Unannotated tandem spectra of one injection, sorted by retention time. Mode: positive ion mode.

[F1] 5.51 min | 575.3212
337.102 100
227.130 88
541.336 72
261.108 59
245.136 51
397.222 47
387.245 40
573.338 40
401.226 39
369.230 39
399.239 34
418.235 31
87.046 30
386.217 28
573.388 28
555.618 27
265.137 26
540.336 26
555.343 26
210.129 25
334.213 25
477.288 25

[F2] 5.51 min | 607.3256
337.105 100
338.104 32
605.400 31
292.195 29
551.319 29
538.297 25
586.364 24
605.312 24
348.220 23
569.360 23
177.126 22
267.151 22
261.153 21
366.138 21
367.175 20
385.253 20
415.225 20
571.312 19
176.112 18
109.099 17
183.110 17
205.103 17

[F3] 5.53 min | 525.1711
525.172 100
360.273 8
193.161 6
251.165 6
523.357 5
522.331 5
155.110 5
509.380 4
505.292 4
164.116 4
213.097 4
492.402 4
509.303 4
267.291 4
127.106 4
361.278 4
191.147 3
337.281 3
490.318 3
509.261 3
125.092 3
161.118 3

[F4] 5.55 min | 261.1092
261.111 100
187.049 25
165.069 22
229.126 22
111.045 18
181.161 17
203.202 17
167.109 16
225.147 15
259.197 15
207.136 14
227.102 14
218.164 13
139.068 11
148.073 11
215.183 10

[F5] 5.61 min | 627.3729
624.348 100
125.096 98
591.354 80
609.326 71
227.126 69
609.356 65
415.230 59
439.271 58
421.257 54
625.347 54
189.113 48
625.255 44
203.128 40
229.160 40
267.155 40
436.256 39
388.225 38
190.111 37
595.365 37
398.234 36
245.139 36
405.291 36

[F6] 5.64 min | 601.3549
227.130 100
415.231 84
413.255 77
599.361 75
189.107 49
599.286 49
137.130 45
398.220 45
585.327 44
565.328 42
586.335 42
601.350 42
397.222 39
399.238 38
583.339 38
585.359 38
139.078 36
177.097 35
545.343 35
441.287 34
454.301 34
399.184 33

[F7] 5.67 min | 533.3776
533.380 100
531.359 23
531.327 20
227.126 16
161.092 14
189.122 14
517.318 14
317.180 14
315.191 13
379.200 13
515.332 13
239.149 12
299.261 12
367.204 12
223.134 12
209.153 11
327.259 11
98.111 11
151.076 11
499.300 11
143.102 10
451.798 10

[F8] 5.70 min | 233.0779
233.080 100
163.046 25
197.016 21
97.992 18
191.179 17

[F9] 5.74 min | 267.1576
267.158 100
101.052 23
95.054 22
153.134 22
155.045 20
203.018 20
131.089 20
83.082 17
206.202 17
151.105 16
139.073 16
166.125 16
109.102 15
172.118 15
95.085 14
149.131 14
156.103 13
251.193 13
194.197 13
250.146 12
251.222 12
127.091 12

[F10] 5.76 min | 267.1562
267.159 100
213.120 16
107.088 15
84.051 14
248.207 12
133.101 12
167.105 11
249.253 11
181.126 9
150.133 9
187.114 9
252.167 9
225.111 8
231.136 8
249.143 7
231.215 7
181.153 7
224.207 7
179.111 6
251.202 6
151.074 5

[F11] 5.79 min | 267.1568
267.159 100
231.178 24
209.128 18
143.111 17
167.089 17
205.195 17
141.132 17
210.191 16
249.186 15
155.142 15
199.135 15
221.152 14
262.096 14
179.148 13
215.023 13
155.169 12
153.122 11
249.156 11
207.133 11
248.204 11
251.204 11
265.140 10

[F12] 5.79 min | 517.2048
149.060 100
193.085 38
307.114 22
515.297 13
184.074 12
194.087 12
105.034 11
125.098 11
143.104 10
515.371 10
171.100 9
177.112 9
187.210 9
481.303 8
117.081 8
351.147 8
378.712 8
157.085 8
281.214 8
315.131 7
199.135 7
483.347 7

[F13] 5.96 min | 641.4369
623.428 100
624.443 71
641.442 59
365.133 55
639.383 40
638.367 34
137.131 34
227.130 33
225.109 30
295.201 30
226.144 26
606.416 25
235.143 24
296.187 24
467.320 24
471.319 24
523.370 23
496.331 23
375.313 22
429.266 22
626.417 22
255.052 21

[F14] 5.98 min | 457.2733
457.277 100
93.068 12
175.109 12
279.232 10
125.087 9
437.311 9
455.367 9
135.118 8
192.107 8
317.213 8
419.261 8
441.310 8
237.190 8
227.180 7
99.107 7
111.045 7
261.189 7
264.129 7
352.678 7
367.170 7
216.116 7
309.223 7

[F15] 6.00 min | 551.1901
149.058 100
150.062 34
193.085 32
341.102 26
549.337 13
105.032 12
548.360 11
227.131 9
441.676 8
101.069 8
331.268 8
179.107 7
194.088 7
343.189 7
393.196 7
307.176 7
334.702 7
222.170 7
268.130 7
333.235 7
149.083 6
347.219 6

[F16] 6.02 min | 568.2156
149.060 100
193.086 97
341.100 62
342.105 45
565.374 40
565.295 28
340.256 26
343.110 25
566.411 22
150.063 22
161.131 22
251.136 22
566.376 22
566.291 21
246.145 21
564.683 20
209.151 20
568.214 20
309.250 18
123.119 17
227.172 17
247.144 17

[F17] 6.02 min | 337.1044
337.104 100
335.220 30
138.128 23
263.084 23
334.196 23
320.216 22
293.224 20
139.120 20
193.119 20
233.153 20
335.173 20
189.162 19
96.050 18
235.124 18
267.166 18
282.015 17
303.197 17
113.096 16
317.198 16
334.036 16
190.152 16
215.180 16

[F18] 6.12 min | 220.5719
105.033 100
215.022 71
209.060 31
210.061 30
164.073 26
216.016 26
163.077 26
163.036 23
160.992 21
179.000 21
113.056 20
197.004 18
201.208 18
207.116 17
211.026 14
105.114 13

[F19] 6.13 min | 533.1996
362.128 100
163.073 38
363.132 24
521.151 22
105.034 14
399.105 12
531.361 11
503.140 11
504.134 10
362.086 10
417.253 10
475.290 9
241.083 8
310.116 8
381.048 8
398.250 8
401.215 8
508.753 8
240.101 8
245.138 8
345.186 8
135.121 8

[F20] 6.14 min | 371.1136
105.032 100
163.073 72
164.080 32
176.072 26
335.310 26
137.091 26
230.149 23
241.154 23
142.997 22
337.258 22
319.017 21
319.295 21
191.115 21
160.990 19
293.099 19
326.311 19
293.027 18
235.002 17
371.118 17
209.115 17
280.236 17
351.277 17

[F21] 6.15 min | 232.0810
105.033 100
209.069 80
215.021 66
209.199 54
218.992 39
196.142 38
106.037 37
163.071 35
160.995 34
197.013 34
198.018 34
161.997 31
217.063 30
160.970 20

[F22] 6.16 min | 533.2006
362.126 100
531.361 89
201.163 45
521.142 34
222.115 31
399.114 30
318.104 29
236.106 28
134.091 28
195.119 28
371.241 28
418.266 28
151.115 27
194.111 27
263.130 27
275.149 27
504.139 27
137.093 26
209.115 25
283.147 25
106.035 24
160.990 24

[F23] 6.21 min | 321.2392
321.238 100
91.053 23
205.115 22
199.149 20
248.041 18
185.134 17
245.233 17
287.217 17
109.006 16
275.153 15
281.238 15
157.101 14
305.245 13
151.081 13
282.254 13
167.105 11
170.078 7
287.157 6

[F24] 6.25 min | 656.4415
247.200 100
451.225 90
133.087 85
656.435 85
89.058 77
177.113 69
131.068 57
647.923 56
291.235 53
453.311 48
175.100 47
467.312 40
639.413 40
650.407 37
315.187 35
496.284 34
165.090 33
259.123 33
407.201 33
471.327 30
650.882 30
192.113 29

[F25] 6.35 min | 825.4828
245.140 100
227.127 75
313.271 55
483.371 34
501.385 27
484.373 24
314.277 23
822.498 20
823.003 19
228.131 14
823.545 13
184.076 13
502.389 13
181.169 12
229.135 12
209.150 12
190.109 12
301.132 12
247.088 11
385.251 11
154.127 11
247.164 11

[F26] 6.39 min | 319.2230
319.222 100
175.003 14
252.131 13
284.187 13
300.168 13
185.117 12
213.221 12
173.122 12
303.229 12
280.226 10
283.271 10
165.028 9
285.289 9
137.126 9
317.213 8
282.009 7
303.149 7
179.220 7
256.728 4
243.771 4
213.169 3
224.242 2

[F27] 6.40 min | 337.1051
337.103 100
319.256 26
231.181 25
124.111 24
220.985 23
291.186 23
335.212 23
107.089 22
107.046 20
135.118 20
239.163 20
173.112 17
335.264 17
215.145 15
207.050 14
229.018 14
290.211 13
325.053 13
203.131 12
243.218 12
230.996 12
321.251 12

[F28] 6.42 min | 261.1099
261.111 100
243.044 25
202.159 22
225.150 22
199.137 21
163.135 20
191.101 15
218.208 12
162.998 10
207.144 9

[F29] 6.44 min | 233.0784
233.079 100
121.101 21
206.068 17

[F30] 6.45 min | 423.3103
95.089 100
111.079 98
109.106 90
195.123 90
280.153 86
303.240 86
324.307 86
285.152 79
133.099 76
264.262 76
254.144 71
125.058 69
151.069 69
301.145 69
421.327 69
227.147 67
276.280 67
369.280 67
393.286 67
143.106 64
234.121 64
301.062 64

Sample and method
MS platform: maXis
This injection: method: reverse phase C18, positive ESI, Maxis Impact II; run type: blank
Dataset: Lululemon clothes study
Keywords: clothes, beauty
